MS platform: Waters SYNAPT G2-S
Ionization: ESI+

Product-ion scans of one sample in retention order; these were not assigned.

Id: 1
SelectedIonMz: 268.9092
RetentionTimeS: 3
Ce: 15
mz: [127.120, 133.904, 134.899, 150.907, 184.895, 190.936, 191.928, 192.867, 210.871, 226.896, 236.064, 245.040, 248.828, 264.796]
abundance: [51, 78, 47, 37, 59, 66, 100, 64, 44, 39, 80, 47, 47, 59]

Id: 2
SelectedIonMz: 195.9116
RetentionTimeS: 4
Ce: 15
mz: [111.041, 118.921, 121.952, 132.902, 136.932, 138.067, 138.933, 159.065, 161.996, 164.931, 167.916]
abundance: [37, 29, 27, 37, 100, 29, 27, 52, 63, 27, 31]

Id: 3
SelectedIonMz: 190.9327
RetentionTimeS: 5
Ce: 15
mz: [107.051, 114.963, 118.919, 132.905, 150.912, 150.917, 159.907, 159.941, 166.072, 175.919]
abundance: [67, 31, 20, 100, 13, 31, 29, 29, 47, 24]

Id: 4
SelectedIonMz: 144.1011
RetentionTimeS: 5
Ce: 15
mz: [144.105]
abundance: [100]

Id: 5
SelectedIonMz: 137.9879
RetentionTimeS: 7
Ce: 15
mz: [117.537]
abundance: [100]

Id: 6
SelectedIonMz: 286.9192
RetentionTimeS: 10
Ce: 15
mz: [130.088, 149.878, 173.860, 192.871, 198.867, 209.872, 210.061, 210.874, 227.885, 228.883, 229.886, 245.895, 246.897, 250.897]
abundance: [7, 6, 7, 9, 8, 100, 6, 11, 37, 10, 9, 13, 5, 9]

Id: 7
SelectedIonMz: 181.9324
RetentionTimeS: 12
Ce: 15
mz: [130.040, 132.905, 150.912, 179.898]
abundance: [41, 36, 100, 35]

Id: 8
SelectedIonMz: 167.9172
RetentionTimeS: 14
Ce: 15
mz: [107.059, 112.957, 151.056]
abundance: [58, 100, 49]

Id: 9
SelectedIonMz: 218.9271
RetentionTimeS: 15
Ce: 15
mz: [120.940, 120.954, 124.157, 127.055, 133.889, 133.910, 157.003, 159.955, 160.948, 184.203, 187.926, 210.903]
abundance: [57, 52, 33, 63, 48, 80, 52, 80, 100, 52, 70, 45]

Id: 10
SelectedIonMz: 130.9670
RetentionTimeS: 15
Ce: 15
mz: [113.966, 126.216]
abundance: [50, 100]

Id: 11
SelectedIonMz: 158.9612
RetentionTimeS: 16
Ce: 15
mz: [108.078]
abundance: [100]

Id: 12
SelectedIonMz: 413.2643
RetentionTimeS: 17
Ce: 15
mz: [231.113, 267.807, 283.817, 293.829, 306.844, 315.762, 322.765, 326.796, 339.832, 344.293, 344.770, 353.016, 353.790, 361.789]
abundance: [100, 100, 78, 73, 88, 66, 85, 88, 73, 93, 78, 68, 66, 68]

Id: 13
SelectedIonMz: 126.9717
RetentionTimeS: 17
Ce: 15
mz: [113.964]
abundance: [100]

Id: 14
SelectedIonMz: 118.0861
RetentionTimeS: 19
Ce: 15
mz: [118.085]
abundance: [100]

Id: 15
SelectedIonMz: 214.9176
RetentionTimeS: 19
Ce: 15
mz: [100.931, 118.918, 133.909, 149.904, 149.926, 156.897, 174.080, 187.848, 190.852]
abundance: [25, 53, 34, 40, 100, 19, 27, 29, 25]

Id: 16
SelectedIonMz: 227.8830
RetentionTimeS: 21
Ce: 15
mz: [105.033, 132.904, 133.912, 149.907, 150.908, 151.904, 151.921, 152.905, 155.860, 167.918, 169.902, 169.916, 185.927, 193.926]
abundance: [17, 91, 21, 100, 48, 21, 22, 18, 18, 55, 33, 35, 40, 21]

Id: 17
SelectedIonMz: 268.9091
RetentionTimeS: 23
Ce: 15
mz: [109.959, 119.029, 150.912, 161.923, 182.095, 184.943, 193.875, 199.872, 208.887, 210.878, 212.870, 224.240, 228.890, 258.838]
abundance: [47, 38, 47, 62, 43, 57, 39, 44, 43, 100, 58, 73, 42, 39]

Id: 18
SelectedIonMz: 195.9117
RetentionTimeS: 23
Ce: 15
mz: [126.960, 138.948, 164.872, 175.004, 188.241]
abundance: [93, 100, 59, 97, 97]

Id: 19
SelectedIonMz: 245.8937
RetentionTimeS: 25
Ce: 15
mz: [130.908, 132.906, 147.066, 149.906, 150.913, 159.120, 166.934, 167.918, 185.927, 189.935, 198.919, 208.946, 211.939, 224.880]
abundance: [18, 14, 13, 100, 18, 16, 18, 25, 41, 16, 13, 43, 12, 22]

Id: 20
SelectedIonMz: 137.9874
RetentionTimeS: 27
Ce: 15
mz: [128.025, 136.427]
abundance: [100, 47]

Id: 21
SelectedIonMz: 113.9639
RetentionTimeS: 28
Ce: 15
mz: [112.486, 112.550]
abundance: [100, 38]

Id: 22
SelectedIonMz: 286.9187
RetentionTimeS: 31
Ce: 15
mz: [139.865, 145.946, 156.911, 169.932, 179.919, 184.920, 209.871, 215.903, 227.880, 227.885, 228.881, 229.873, 244.736, 245.894]
abundance: [9, 10, 8, 9, 13, 9, 100, 9, 21, 24, 16, 11, 10, 14]

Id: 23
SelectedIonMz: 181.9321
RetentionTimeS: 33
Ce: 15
mz: [100.975, 108.965, 116.989, 140.048, 140.917, 140.934, 147.921, 154.047, 174.039]
abundance: [33, 33, 82, 31, 35, 84, 31, 29, 100]

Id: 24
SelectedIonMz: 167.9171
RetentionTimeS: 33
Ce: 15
mz: [100.023, 101.021, 107.075, 111.004, 112.923, 118.975, 124.940, 127.975, 129.016, 131.014, 148.007, 161.026]
abundance: [19, 100, 34, 16, 16, 38, 29, 17, 38, 13, 46, 16]

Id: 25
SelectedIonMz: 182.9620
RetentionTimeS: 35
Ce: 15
mz: [108.962, 108.966, 126.972, 126.980, 127.973, 136.035, 137.028, 139.036, 140.917, 157.032, 158.049, 158.950, 170.114, 172.887]
abundance: [26, 48, 100, 35, 23, 29, 30, 35, 24, 67, 22, 42, 25, 22]

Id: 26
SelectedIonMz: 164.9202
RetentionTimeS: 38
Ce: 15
mz: [105.974, 106.111, 114.130, 114.975, 122.026, 124.128, 130.839, 135.864, 142.180, 145.981, 150.079, 152.046, 153.845, 155.880]
abundance: [29, 32, 46, 35, 35, 100, 33, 33, 61, 30, 29, 44, 31, 33]

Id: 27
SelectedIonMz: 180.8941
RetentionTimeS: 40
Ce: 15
mz: [140.960]
abundance: [100]

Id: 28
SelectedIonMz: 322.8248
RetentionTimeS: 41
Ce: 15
mz: [116.894, 135.973, 142.949, 162.115, 164.967, 180.907, 196.875, 202.886, 204.883, 207.014, 220.984, 279.088, 280.131, 300.146]
abundance: [45, 45, 88, 46, 60, 70, 100, 93, 43, 41, 33, 70, 33, 46]

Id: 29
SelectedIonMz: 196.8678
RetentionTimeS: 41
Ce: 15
mz: [154.956]
abundance: [100]

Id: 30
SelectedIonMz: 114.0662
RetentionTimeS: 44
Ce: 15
mz: [113.381, 114.021, 114.066, 114.310]
abundance: [2, 5, 100, 2]

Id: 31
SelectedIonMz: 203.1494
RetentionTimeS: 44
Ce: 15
mz: [110.894, 116.065, 138.053, 151.130, 151.146, 170.082, 203.149]
abundance: [38, 43, 42, 33, 27, 100, 45]

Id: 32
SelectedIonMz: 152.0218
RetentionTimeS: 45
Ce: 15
mz: [106.066, 108.082, 109.079, 112.039, 124.036, 132.953]
abundance: [54, 31, 100, 85, 50, 33]

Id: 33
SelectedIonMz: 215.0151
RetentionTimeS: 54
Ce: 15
mz: [112.075, 130.085, 136.075, 137.064, 144.080, 158.081, 158.089, 169.098, 169.133, 170.037, 171.078, 171.088, 173.033, 200.129]
abundance: [9, 10, 8, 7, 7, 16, 14, 8, 100, 8, 8, 16, 9, 8]

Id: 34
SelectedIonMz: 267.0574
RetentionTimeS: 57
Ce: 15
mz: [110.070, 114.065, 122.027, 122.058, 123.025, 137.065, 146.044, 147.070, 163.008, 165.103, 167.076, 179.119, 184.114, 210.091]
abundance: [100, 31, 16, 19, 14, 13, 14, 18, 17, 19, 19, 13, 16, 13]

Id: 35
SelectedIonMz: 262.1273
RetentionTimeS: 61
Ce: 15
mz: [103.040, 107.049, 114.035, 118.920, 131.953, 136.076, 137.043, 144.104, 154.036, 188.082, 189.102, 216.138, 219.032, 262.127]
abundance: [58, 45, 46, 46, 56, 81, 40, 100, 39, 46, 36, 40, 41, 62]

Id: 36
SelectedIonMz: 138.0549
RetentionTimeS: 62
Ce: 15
mz: [119.037, 120.040, 121.038, 122.023, 124.051, 138.057]
abundance: [29, 17, 19, 24, 19, 100]

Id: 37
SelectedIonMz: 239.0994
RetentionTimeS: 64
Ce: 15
mz: [110.034, 127.060, 128.106, 133.054, 144.101, 164.055, 165.065, 166.070, 168.087, 178.098, 179.077, 180.086, 195.076, 196.097]
abundance: [42, 17, 18, 19, 21, 23, 100, 55, 30, 23, 20, 21, 31, 73]

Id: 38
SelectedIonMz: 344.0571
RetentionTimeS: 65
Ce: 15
mz: [113.988, 136.078, 150.091, 150.097, 156.019, 167.030, 168.102, 170.045, 215.016, 226.083, 256.090, 292.057, 331.140, 344.055]
abundance: [22, 19, 60, 28, 19, 25, 29, 21, 100, 25, 24, 24, 27, 68]

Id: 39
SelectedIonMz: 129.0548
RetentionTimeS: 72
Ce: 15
mz: [100.076, 114.033, 129.053]
abundance: [24, 100, 62]

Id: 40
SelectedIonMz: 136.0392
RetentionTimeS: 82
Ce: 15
mz: [120.018, 123.069]
abundance: [76, 100]

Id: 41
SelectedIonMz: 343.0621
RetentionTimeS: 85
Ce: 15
mz: [100.034, 110.071, 110.076, 113.962, 135.030, 149.979, 152.055, 161.101, 164.035, 167.006, 185.051, 185.971, 190.934, 266.938]
abundance: [80, 100, 87, 88, 55, 55, 70, 52, 79, 98, 56, 62, 56, 67]

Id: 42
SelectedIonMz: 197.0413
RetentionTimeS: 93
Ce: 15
mz: [111.044, 112.048, 127.087, 134.059, 134.063, 138.051, 138.056, 138.970, 142.062, 154.063, 156.065, 156.073, 169.070, 169.076]
abundance: [30, 22, 26, 18, 23, 24, 21, 23, 74, 27, 100, 24, 47, 79]

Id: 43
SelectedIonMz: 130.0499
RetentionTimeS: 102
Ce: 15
mz: [117.061]
abundance: [100]

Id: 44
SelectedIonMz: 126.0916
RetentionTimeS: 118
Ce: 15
mz: [103.053, 126.092]
abundance: [95, 100]

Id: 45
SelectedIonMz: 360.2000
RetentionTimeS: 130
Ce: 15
mz: [109.065, 119.086, 121.065, 135.080, 137.096, 139.076, 144.102, 155.070, 239.089, 265.105, 266.106, 268.032, 305.158, 360.199]
abundance: [14, 12, 30, 20, 9, 99, 18, 9, 35, 87, 7, 9, 14, 100]

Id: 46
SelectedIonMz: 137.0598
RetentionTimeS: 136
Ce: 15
mz: [115.055]
abundance: [100]

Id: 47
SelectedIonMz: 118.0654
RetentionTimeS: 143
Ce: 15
mz: [102.047, 118.063, 118.067]
abundance: [49, 100, 39]

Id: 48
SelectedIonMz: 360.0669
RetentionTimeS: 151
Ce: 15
mz: [119.050, 130.068, 144.043, 167.061, 184.034, 184.110, 185.065, 185.070, 186.074, 199.020, 207.984, 222.091, 237.055, 269.125]
abundance: [25, 26, 100, 100, 43, 31, 25, 71, 30, 35, 26, 26, 44, 25]

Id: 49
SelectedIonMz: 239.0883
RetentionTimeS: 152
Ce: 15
mz: [107.070, 110.061, 128.049, 129.066, 158.045, 163.092, 181.077, 185.058, 193.040, 195.092, 220.033, 223.090, 224.091, 239.088]
abundance: [20, 42, 28, 22, 31, 21, 21, 26, 21, 39, 27, 28, 32, 100]

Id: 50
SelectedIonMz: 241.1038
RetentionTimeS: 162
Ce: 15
mz: [130.048, 131.088, 135.003, 150.047, 161.044, 163.003, 163.009, 165.068, 185.945, 194.948, 196.076, 213.071, 233.810, 241.107]
abundance: [100, 61, 71, 48, 39, 41, 39, 51, 56, 74, 65, 35, 38, 40]

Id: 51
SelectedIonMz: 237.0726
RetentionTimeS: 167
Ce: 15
mz: [102.850, 104.081, 106.067, 109.099, 120.062, 131.088, 151.040, 161.058, 165.937, 169.968, 207.222, 210.088, 214.241, 219.065]
abundance: [75, 63, 100, 99, 84, 66, 75, 67, 67, 71, 78, 66, 71, 67]

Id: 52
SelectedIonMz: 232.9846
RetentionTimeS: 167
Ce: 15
mz: [106.075, 115.054, 125.094, 131.052, 143.072, 157.101, 158.000, 166.076, 169.081, 189.058, 197.166, 215.139, 217.084, 228.223]
abundance: [48, 55, 50, 80, 66, 53, 93, 53, 53, 77, 89, 51, 74, 100]

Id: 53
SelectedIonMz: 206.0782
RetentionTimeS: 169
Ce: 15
mz: [105.034, 105.072, 106.037, 120.080, 121.064, 124.989, 134.127, 139.076, 147.090, 148.071, 148.990, 149.065, 149.080, 180.091]
abundance: [100, 7, 23, 9, 7, 7, 7, 16, 10, 8, 7, 10, 9, 8]

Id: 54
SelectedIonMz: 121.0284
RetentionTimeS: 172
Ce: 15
mz: [119.086]
abundance: [100]

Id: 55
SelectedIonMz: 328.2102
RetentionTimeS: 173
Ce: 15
mz: [109.970, 129.071, 133.100, 141.103, 155.117, 163.006, 166.054, 169.099, 176.964, 183.114, 189.094, 193.063, 194.068, 210.068]
abundance: [22, 40, 21, 100, 40, 43, 23, 25, 24, 36, 25, 26, 29, 43]

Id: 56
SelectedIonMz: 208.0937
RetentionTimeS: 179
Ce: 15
mz: [103.971, 111.042, 116.055, 118.025, 118.041, 123.078, 129.157, 146.102, 148.085, 149.096, 149.906, 165.074, 167.069, 191.775]
abundance: [42, 46, 52, 81, 86, 51, 43, 51, 46, 51, 43, 100, 42, 45]

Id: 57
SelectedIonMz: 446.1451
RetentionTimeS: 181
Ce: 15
mz: [121.064, 121.101, 131.082, 149.096, 150.100, 162.113, 166.034, 197.078, 238.123, 269.171, 271.055, 430.324, 430.333, 431.328]
abundance: [7, 11, 3, 100, 9, 12, 3, 8, 3, 4, 5, 6, 12, 4]

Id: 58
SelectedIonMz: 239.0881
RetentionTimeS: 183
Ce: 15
mz: [101.100, 107.083, 107.941, 116.065, 118.068, 119.088, 120.870, 121.155, 139.086, 139.873, 160.113, 166.893, 181.054, 239.088]
abundance: [10, 9, 12, 12, 10, 11, 9, 15, 9, 9, 13, 10, 11, 100]

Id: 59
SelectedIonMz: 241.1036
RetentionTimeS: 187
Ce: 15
mz: [104.046, 110.034, 112.023, 129.071, 130.016, 135.070, 146.012, 163.851, 172.074, 181.087, 185.058, 194.889, 195.070, 233.769]
abundance: [65, 55, 100, 88, 58, 58, 62, 58, 71, 88, 62, 72, 72, 59]

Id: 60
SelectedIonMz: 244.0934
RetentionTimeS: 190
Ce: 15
mz: [116.063, 124.008, 133.074, 133.084, 136.043, 139.005, 141.073, 153.022, 159.091, 168.069, 179.076, 190.098, 201.984, 231.779]
abundance: [62, 57, 56, 71, 62, 62, 76, 97, 100, 95, 70, 73, 79, 56]

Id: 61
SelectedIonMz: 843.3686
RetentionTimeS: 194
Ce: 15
mz: [300.168, 392.039, 400.013, 499.077, 656.938, 752.610, 774.945, 799.634, 815.323, 826.594, 832.708, 839.325, 839.858, 843.368]
abundance: [4, 5, 5, 4, 4, 7, 7, 5, 7, 6, 5, 5, 5, 100]

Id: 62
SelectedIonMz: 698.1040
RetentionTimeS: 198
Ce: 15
mz: [120.078, 136.075, 159.092, 629.466, 648.484, 649.977, 669.899, 674.691, 675.291, 688.907, 689.105, 692.701, 694.889, 698.095]
abundance: [31, 60, 28, 28, 32, 28, 26, 27, 100, 59, 35, 40, 42, 54]

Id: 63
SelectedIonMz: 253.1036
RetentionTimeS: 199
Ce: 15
mz: [104.144, 109.986, 125.878, 130.047, 144.078, 149.112, 151.111, 182.042, 185.034, 206.152, 222.768, 239.267, 249.020, 253.107]
abundance: [42, 44, 61, 63, 44, 51, 50, 85, 49, 42, 100, 46, 47, 62]

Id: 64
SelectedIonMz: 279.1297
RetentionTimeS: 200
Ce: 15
mz: [131.048, 145.078, 151.050, 152.033, 153.051, 165.090, 169.057, 172.080, 173.056, 201.045, 202.048, 225.054, 250.056, 258.794]
abundance: [89, 48, 48, 49, 54, 52, 52, 48, 51, 100, 48, 48, 52, 63]

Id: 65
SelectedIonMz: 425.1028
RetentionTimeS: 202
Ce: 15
mz: [105.070, 129.073, 207.091, 233.154, 235.148, 243.107, 249.111, 249.147, 250.112, 251.124, 251.161, 280.002, 297.122, 369.076]
abundance: [17, 16, 17, 33, 15, 15, 100, 24, 21, 69, 16, 16, 18, 14]

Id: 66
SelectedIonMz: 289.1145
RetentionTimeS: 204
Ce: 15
mz: [105.069, 105.902, 122.098, 130.844, 157.104, 162.193, 176.963, 201.100, 202.084, 203.073, 203.087, 229.140, 247.107, 289.114]
abundance: [6, 5, 5, 8, 5, 9, 4, 26, 12, 6, 9, 5, 4, 100]

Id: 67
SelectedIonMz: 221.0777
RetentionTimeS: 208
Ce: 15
mz: [120.082, 121.085, 127.887, 129.068, 132.090, 135.082, 136.934, 156.072, 160.055, 163.009, 170.157, 180.978, 203.947, 205.145]
abundance: [81, 74, 81, 79, 51, 100, 48, 78, 55, 92, 62, 67, 59, 89]

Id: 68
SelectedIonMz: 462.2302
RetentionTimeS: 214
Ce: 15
mz: [120.082, 145.100, 153.018, 163.037, 219.065, 227.124, 286.199, 287.053, 287.088, 288.055, 289.068, 289.105, 301.107, 462.230]
abundance: [13, 8, 65, 13, 8, 18, 33, 100, 9, 39, 39, 11, 7, 47]

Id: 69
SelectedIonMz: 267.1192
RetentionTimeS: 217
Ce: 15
mz: [107.061, 115.055, 116.055, 129.066, 133.030, 142.067, 153.018, 161.028, 170.060, 171.060, 181.054, 184.987, 221.094, 267.120]
abundance: [6, 30, 7, 6, 7, 7, 5, 19, 100, 5, 7, 5, 5, 7]

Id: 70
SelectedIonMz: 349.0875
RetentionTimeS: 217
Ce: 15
mz: [131.083, 155.085, 165.069, 170.059, 173.997, 178.071, 205.064, 263.046, 265.119, 267.181, 283.149, 286.823, 295.028, 309.009]
abundance: [85, 75, 100, 80, 84, 88, 90, 84, 76, 100, 75, 94, 78, 92]

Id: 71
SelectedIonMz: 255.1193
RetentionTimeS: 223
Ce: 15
mz: [106.981, 108.997, 115.056, 128.064, 133.984, 135.096, 137.062, 141.072, 148.006, 153.016, 165.069, 168.062, 198.930, 227.078]
abundance: [33, 35, 53, 51, 61, 38, 42, 50, 45, 100, 41, 44, 55, 35]

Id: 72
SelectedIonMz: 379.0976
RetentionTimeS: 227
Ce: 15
mz: [127.057, 129.025, 153.071, 175.113, 199.020, 203.065, 207.066, 207.096, 236.112, 255.111, 273.105, 299.120, 361.159, 368.046]
abundance: [63, 59, 71, 100, 99, 65, 65, 88, 59, 57, 62, 63, 56, 62]

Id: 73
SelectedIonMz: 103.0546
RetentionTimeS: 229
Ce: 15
mz: [102.051, 102.068, 103.053, 103.056]
abundance: [11, 6, 44, 100]

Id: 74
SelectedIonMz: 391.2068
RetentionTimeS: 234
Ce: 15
mz: [133.979, 149.021, 155.040, 157.069, 188.983, 199.965, 215.101, 261.037, 269.011, 269.960, 311.017, 311.025, 341.156, 391.207]
abundance: [16, 30, 17, 13, 28, 28, 13, 14, 16, 13, 73, 54, 23, 100]

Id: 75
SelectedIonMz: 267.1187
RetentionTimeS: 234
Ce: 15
mz: [112.976, 115.056, 130.049, 132.903, 133.001, 133.069, 143.083, 153.023, 166.931, 168.904, 185.017, 212.152, 246.122, 267.119]
abundance: [30, 53, 100, 33, 32, 32, 35, 37, 48, 32, 34, 33, 40, 41]

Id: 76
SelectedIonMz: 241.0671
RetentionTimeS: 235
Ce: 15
mz: [109.031, 128.063, 136.073, 153.016, 172.090, 179.015, 184.116, 198.076, 198.097, 198.136, 199.110, 220.779, 226.078, 226.107]
abundance: [57, 100, 51, 71, 59, 53, 59, 53, 59, 61, 59, 79, 67, 55]

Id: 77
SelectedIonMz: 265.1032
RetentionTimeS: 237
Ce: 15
mz: [105.000, 117.056, 121.064, 122.987, 144.998, 146.176, 148.923, 162.101, 165.075, 170.105, 209.046, 227.060, 227.078, 265.099]
abundance: [36, 33, 30, 43, 36, 32, 33, 37, 34, 29, 100, 68, 52, 73]

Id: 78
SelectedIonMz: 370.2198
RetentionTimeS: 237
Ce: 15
mz: [105.069, 115.055, 135.042, 135.083, 163.114, 173.998, 176.984, 180.078, 187.992, 211.110, 250.988, 352.249, 356.147, 370.222]
abundance: [72, 77, 100, 42, 63, 54, 42, 52, 49, 49, 49, 46, 42, 92]

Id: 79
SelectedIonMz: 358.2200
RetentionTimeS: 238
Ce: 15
mz: [105.069, 106.073, 133.101, 151.110, 161.095, 199.086, 213.102, 227.082, 227.117, 255.108, 255.113, 273.120, 301.115, 358.221]
abundance: [37, 16, 100, 27, 39, 22, 34, 18, 26, 37, 20, 88, 27, 74]

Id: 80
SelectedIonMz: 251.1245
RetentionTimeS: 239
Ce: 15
mz: [119.967, 128.063, 129.072, 132.904, 133.912, 149.906, 149.989, 150.912, 151.926, 162.051, 186.051, 189.126, 209.131, 213.924]
abundance: [46, 55, 35, 49, 66, 39, 39, 29, 51, 33, 32, 100, 49, 29]

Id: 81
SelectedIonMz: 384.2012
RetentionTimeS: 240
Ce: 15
mz: [106.075, 110.948, 121.100, 135.078, 149.097, 163.110, 163.115, 167.080, 209.115, 288.058, 292.133, 304.724, 352.352, 384.201]
abundance: [14, 12, 12, 18, 34, 17, 12, 12, 100, 12, 20, 19, 14, 92]

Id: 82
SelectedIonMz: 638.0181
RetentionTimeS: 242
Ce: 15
mz: [112.087, 141.102, 145.061, 159.113, 175.118, 186.087, 187.071, 214.082, 285.153, 313.148, 486.301, 543.322, 613.370, 632.020]
abundance: [24, 38, 81, 38, 40, 31, 22, 67, 29, 30, 50, 100, 60, 23]

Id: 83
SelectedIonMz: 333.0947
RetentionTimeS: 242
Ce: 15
mz: [126.153, 133.103, 140.010, 146.059, 148.066, 150.064, 159.095, 168.005, 177.057, 183.028, 192.122, 249.117, 252.049, 287.139]
abundance: [24, 18, 30, 18, 15, 15, 26, 100, 33, 85, 16, 17, 18, 21]

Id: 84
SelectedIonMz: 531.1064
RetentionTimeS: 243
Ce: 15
mz: [183.040, 196.110, 207.042, 216.991, 230.095, 234.153, 237.018, 287.015, 291.979, 321.116, 355.169, 357.145, 358.126, 415.072]
abundance: [64, 64, 52, 51, 58, 80, 62, 59, 60, 58, 100, 55, 88, 52]

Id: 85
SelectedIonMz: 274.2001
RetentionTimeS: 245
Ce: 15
mz: [103.056, 119.018, 130.913, 131.051, 133.089, 138.028, 141.072, 148.981, 149.908, 151.977, 176.959, 176.962, 178.966, 232.143]
abundance: [49, 30, 16, 100, 24, 16, 17, 19, 17, 17, 25, 51, 18, 17]

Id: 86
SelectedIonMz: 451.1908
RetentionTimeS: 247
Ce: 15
mz: [189.054, 199.018, 223.108, 261.143, 275.160, 276.162, 276.200, 277.138, 277.175, 277.183, 279.154, 293.174, 435.235, 451.191]
abundance: [17, 9, 9, 9, 100, 27, 7, 37, 9, 7, 16, 7, 8, 80]

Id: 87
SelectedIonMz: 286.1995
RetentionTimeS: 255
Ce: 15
mz: [117.070, 128.061, 129.072, 141.070, 142.073, 143.086, 156.092, 169.098, 177.052, 196.082, 211.149, 227.885, 239.179, 286.203]
abundance: [55, 57, 51, 55, 87, 99, 51, 54, 61, 63, 59, 54, 77, 100]

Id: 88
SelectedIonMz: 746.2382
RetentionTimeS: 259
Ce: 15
mz: [107.085, 147.997, 266.059, 267.066, 279.066, 284.069, 285.077, 292.074, 310.084, 326.079, 383.075, 400.080, 401.087, 403.088]
abundance: [41, 39, 100, 46, 70, 91, 43, 98, 90, 52, 50, 84, 56, 89]

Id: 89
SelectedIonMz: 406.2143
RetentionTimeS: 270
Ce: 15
mz: [141.051, 187.148, 190.965, 199.019, 212.102, 215.103, 223.097, 232.053, 233.111, 233.117, 233.151, 303.098, 391.174, 406.216]
abundance: [31, 28, 33, 78, 29, 32, 38, 30, 100, 76, 64, 27, 30, 94]

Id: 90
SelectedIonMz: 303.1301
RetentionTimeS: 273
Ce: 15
mz: [147.055, 159.999, 168.009, 176.082, 199.037, 209.871, 215.111, 215.116, 216.101, 223.100, 225.080, 241.108, 261.120, 303.127]
abundance: [8, 11, 7, 7, 11, 11, 13, 46, 15, 21, 11, 9, 16, 100]

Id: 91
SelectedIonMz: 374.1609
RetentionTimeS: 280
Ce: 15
mz: [115.052, 131.085, 132.081, 133.066, 151.021, 177.074, 197.118, 210.095, 224.160, 234.149, 235.132, 270.173, 310.143, 374.161]
abundance: [67, 65, 71, 45, 61, 62, 79, 50, 52, 76, 70, 81, 61, 100]
